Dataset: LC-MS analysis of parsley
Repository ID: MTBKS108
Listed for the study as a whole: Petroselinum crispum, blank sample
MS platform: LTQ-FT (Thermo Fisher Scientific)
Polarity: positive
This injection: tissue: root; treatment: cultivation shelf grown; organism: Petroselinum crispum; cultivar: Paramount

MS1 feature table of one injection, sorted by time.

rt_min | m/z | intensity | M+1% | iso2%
27.79 | 615.1718 | 2.2e4 | 18 | -
27.83 | 474.1819 | 1.1e5 | 12 | 1
27.83 | 411.1138 | 5.1e4 | 10 | -
27.83 | 666.2821 | 4.9e4 | 15 | 4
27.87 | 312.1292 | 2.2e4 | - | -
27.91 | 460.2392 | 3.5e4 | 13 | -
28.04 | 746.2801 | 3.4e4 | 29 | 4
28.08 | 338.6864 | 4.8e4 | 27 | -
28.12 | 692.8386 | 1.1e5 | 64 | -
28.12 | 408.0717 | 5.4e4 | 14 | -
28.12 | 573.7507 | 4.1e4 | 35 | -
28.12 | 750.8271 | 1.6e4 | 61 | -
28.12 | 265.0920 | 1.6e4 | - | -
28.16 | 559.1962 | 1.1e5 | 37 | -
28.16 | 762.2243 | 8.7e4 | 23 | 4
28.16 | 295.1026 | 7.2e4 | 9 | -
28.16 | 382.1199 | 5.5e4 | 3 | -
28.16 | 736.2725 | 5.5e4 | 50 | -
28.16 | 913.3500 | 2.6e4 | 66 | -
28.16 | 487.2029 | 2.4e4 | 17 | -
28.16 | 355.1603 | 2.2e4 | 12 | -
28.16 | 526.0986 | 2.0e4 | - | -
28.16 | 484.2033 | 1.8e4 | 14 | -
28.20 | 393.1161 | 8.0e4 | 10 | 4
28.20 | 527.1062 | 7.1e4 | 12 | -
28.20 | 407.0825 | 4.4e4 | 12 | 17
28.20 | 842.3153 | 3.6e4 | 19 | 5
28.20 | 731.2957 | 3.3e4 | 21 | -
28.20 | 747.2697 | 3.2e4 | 21 | -
28.20 | 377.1423 | 2.2e4 | 13 | -
28.20 | 617.1844 | 1.9e4 | 51 | -
28.20 | 794.2609 | 1.7e4 | - | -
28.24 | 636.2142 | 4.7e4 | 17 | 2
28.24 | 402.1976 | 1.7e4 | 11 | -
28.28 | 430.2287 | 1.7e4 | 15 | -
28.32 | 320.1340 | 3.4e4 | 8 | -
28.37 | 468.1860 | 7.3e4 | 17 | -
28.37 | 511.1420 | 2.9e4 | 15 | -
28.37 | 495.1681 | 1.5e4 | - | -
28.41 | 490.2125 | 5.0e4 | 16 | -
28.41 | 638.2642 | 2.7e4 | 21 | -
28.41 | 473.1859 | 2.7e4 | 15 | -
28.52 | 305.1856 | 2.4e4 | 16 | -
28.52 | 746.2779 | 1.8e4 | 25 | -
28.56 | 177.0547 | 2.3e4 | 10 | -
28.56 | 378.6807 | 1.8e4 | 44 | -
28.56 | 177.0540 | 1.7e4 | 13 | -
28.63 | 308.6572 | 9.3e4 | 22 | -
28.63 | 525.7282 | 2.5e4 | 38 | -
28.63 | 277.0916 | 2.2e4 | 21 | -
28.67 | 382.1707 | 3.4e4 | 12 | -
28.71 | 231.0500 | 2.2e4 | 9 | -
28.71 | 390.0482 | 2.1e4 | - | -
28.71 | 249.0607 | 2.1e4 | 9 | -
28.71 | 390.1216 | 1.6e4 | 15 | -
28.74 | 525.1449 | 8.2e4 | 19 | -
28.74 | 497.1135 | 8.1e4 | 12 | -
28.74 | 606.2236 | 7.6e4 | 15 | 2
28.74 | 543.1554 | 7.1e4 | 16 | 3
28.74 | 479.1031 | 5.8e4 | 14 | -
28.74 | 340.1602 | 5.5e4 | 9 | -
28.74 | 642.1083 | 5.5e4 | 45 | 8
28.74 | 936.2031 | 3.6e4 | 80 | 25
28.74 | 333.0582 | 2.5e4 | - | -
28.74 | 613.1553 | 2.4e4 | 18 | -
28.74 | 389.0404 | 2.2e4 | - | -
28.74 | 627.1527 | 2.2e4 | 20 | -
28.74 | 469.1097 | 2.1e4 | 13 | -
28.74 | 749.7994 | 1.9e4 | 56 | -
28.74 | 616.1571 | 1.8e4 | 25 | 14
28.74 | 457.1915 | 1.5e4 | 17 | -
28.74 | 907.2501 | 1.5e4 | 37 | 10
28.78 | 770.1775 | 4.8e4 | 19 | 8
28.78 | 490.2131 | 2.9e4 | 15 | -
28.78 | 473.1865 | 2.3e4 | - | -
28.82 | 638.2648 | 4.5e4 | 23 | 4
28.86 | 460.1717 | 4.4e4 | - | -
28.93 | 520.2381 | 8.0e4 | 23 | 2
28.93 | 166.0863 | 4.8e4 | 10 | -
28.93 | 166.0857 | 3.4e4 | 15 | -
28.93 | 550.2488 | 3.2e4 | 24 | -
28.96 | 547.2491 | 4.9e4 | 23 | -
29.00 | 482.2015 | 5.4e4 | 18 | -
29.00 | 518.2226 | 3.2e4 | 17 | -
29.08 | 600.2278 | 5.3e4 | 24 | 6
29.12 | 340.1601 | 4.1e4 | 11 | -
29.12 | 606.2235 | 3.5e4 | 17 | -
29.12 | 432.1500 | 2.2e4 | - | -
29.16 | 525.1448 | 4.3e4 | - | -
29.16 | 497.1133 | 4.3e4 | 12 | 4
29.16 | 642.1082 | 3.1e4 | - | -
29.16 | 479.1029 | 2.9e4 | 16 | 5
29.20 | 277.0918 | 5.9e4 | 10 | -
29.20 | 543.1552 | 3.7e4 | 18 | -
29.20 | 249.0606 | 2.0e4 | 10 | -
29.20 | 672.7755 | 1.9e4 | 62 | -
29.20 | 525.7284 | 1.8e4 | 50 | -
29.20 | 231.0500 | 1.7e4 | 10 | -
29.20 | 749.7984 | 1.7e4 | 60 | -
29.24 | 308.6574 | 4.1e4 | 29 | -
29.24 | 632.7806 | 2.2e4 | 58 | -
29.24 | 323.2099 | 1.7e4 | - | -
29.53 | 432.1496 | 3.2e4 | 14 | -
29.62 | 220.1179 | 5.3e4 | - | -
29.67 | 532.2231 | 2.4e4 | 19 | -
29.71 | 450.1602 | 3.1e4 | 14 | -
29.71 | 533.0581 | 2.8e4 | 16 | 3
29.76 | 508.1115 | 2.1e4 | 16 | -
29.98 | 220.1178 | 1.1e5 | 6 | 1
29.98 | 461.2102 | 1.8e4 | 13 | -
30.07 | 450.1602 | 2.3e4 | - | -
30.07 | 533.0582 | 2.3e4 | - | -
30.11 | 220.1179 | 9.7e4 | - | -
30.11 | 508.1115 | 2.1e4 | 15 | -
30.11 | 482.0895 | 1.6e4 | 13 | 8
30.40 | 494.1864 | 4.8e4 | 15 | -
30.44 | 582.1660 | 2.9e4 | 16 | 3
30.49 | 576.1855 | 1.8e4 | 24 | 4
30.54 | 348.1290 | 1.9e4 | 10 | -
30.54 | 431.0271 | 1.6e4 | 12 | 4
30.77 | 324.2071 | 1.6e4 | - | -
30.86 | 342.2124 | 3.2e4 | 9 | -
30.95 | 480.1715 | 2.4e4 | 15 | -
30.95 | 339.0924 | 2.2e4 | - | -
31.04 | 467.1523 | 9.7e4 | 16 | 5
31.04 | 451.1788 | 2.8e4 | 14 | -
31.09 | 504.2079 | 2.0e4 | 16 | -
31.09 | 353.1345 | 1.7e4 | 13 | -
31.23 | 552.1919 | 2.3e4 | 20 | -
31.27 | 502.1759 | 8.7e4 | 15 | 1
31.27 | 425.0922 | 5.2e4 | 11 | -
31.51 | 624.1952 | 2.4e4 | 19 | 5
31.56 | 970.2963 | 2.5e4 | 31 | 9
31.61 | 582.1656 | 9.4e4 | 20 | 2
31.61 | 547.1294 | 2.3e4 | 15 | -
31.61 | 565.1399 | 1.6e4 | 17 | -
31.75 | 474.1727 | 6.2e4 | 14 | 3
31.75 | 408.1434 | 2.3e4 | - | -
31.80 | 464.1761 | 2.7e4 | - | -
31.89 | 480.2200 | 2.5e4 | 15 | 2
31.99 | 392.1373 | 4.0e4 | 11 | 2
31.99 | 366.2122 | 1.8e4 | 11 | -
32.08 | 392.2275 | 6.3e4 | 15 | -
32.08 | 364.1966 | 2.7e4 | 11 | 3
32.23 | 439.2075 | 2.0e4 | 15 | -
32.27 | 520.1660 | 3.3e4 | 16 | -
32.27 | 663.2395 | 1.6e4 | 21 | 4
32.37 | 298.0968 | 3.3e4 | 7 | -
32.42 | 353.1343 | 2.5e4 | 13 | -
32.46 | 486.1605 | 5.0e4 | 16 | -
32.61 | 442.1917 | 5.2e4 | - | -
32.75 | 297.1810 | 2.4e4 | 11 | -
32.75 | 525.2182 | 1.8e4 | 17 | -
32.75 | 307.1687 | 1.6e4 | 9 | -
32.88 | 502.2133 | 1.8e4 | 13 | -
33.02 | 468.2341 | 6.2e4 | 18 | -
33.06 | 326.1445 | 5.3e4 | - | -
33.11 | 480.1710 | 8.9e4 | 15 | -
33.11 | 354.1760 | 2.2e4 | 9 | -
33.11 | 501.1010 | 1.8e4 | - | -
33.11 | 753.2929 | 1.5e4 | 27 | 7
33.16 | 324.2072 | 1.6e4 | - | -
33.20 | 575.1965 | 1.0e5 | 23 | 3
33.20 | 450.1968 | 7.6e4 | 16 | 4
33.20 | 610.2341 | 3.2e4 | 19 | 3
33.25 | 667.2339 | 6.1e4 | 24 | 3
33.25 | 513.2082 | 2.6e4 | 21 | -
33.29 | 637.2597 | 1.0e5 | 30 | 3
33.34 | 567.2542 | 8.8e4 | 24 | 2
33.42 | 797.2962 | 4.8e4 | 33 | 7
33.42 | 535.1920 | 3.1e4 | 23 | -
33.42 | 188.0707 | 1.7e4 | - | -
33.46 | 292.1576 | 1.9e4 | 11 | -
33.50 | 206.1005 | 2.0e4 | 5 | -
33.54 | 623.2078 | 3.1e4 | 30 | 5
33.54 | 188.0703 | 2.8e4 | 14 | -
33.62 | 634.2966 | 1.9e4 | 34 | -
33.62 | 595.3738 | 1.7e4 | 37 | -
33.62 | 529.2392 | 1.6e4 | 24 | -
33.67 | 188.0707 | 4.5e4 | 9 | -
33.67 | 733.3383 | 2.3e4 | 37 | -
33.67 | 753.2704 | 1.9e4 | 36 | 11
33.67 | 609.1923 | 1.9e4 | 33 | 14
33.71 | 589.2053 | 7.6e4 | 21 | 3
33.71 | 687.3321 | 4.9e4 | 27 | 5
33.71 | 817.2657 | 2.9e4 | 42 | 10
33.71 | 557.2240 | 2.5e4 | 24 | -
33.71 | 745.3171 | 2.1e4 | 40 | -
33.74 | 649.2962 | 7.5e4 | 24 | 4
33.74 | 254.0660 | 4.1e4 | - | -
33.74 | 663.2393 | 2.1e4 | 33 | -
33.74 | 597.2446 | 1.6e4 | 27 | -
33.82 | 529.2498 | 1.9e4 | 17 | -
33.82 | 573.2662 | 1.9e4 | 21 | -
33.94 | 613.1768 | 8.5e4 | 22 | 3
33.94 | 725.2413 | 3.2e4 | 24 | -
33.94 | 595.1669 | 2.2e4 | 21 | -
33.99 | 538.1773 | 9.9e4 | 18 | 2
33.99 | 389.1084 | 4.6e4 | 10 | -
33.99 | 406.1349 | 3.2e4 | 13 | -
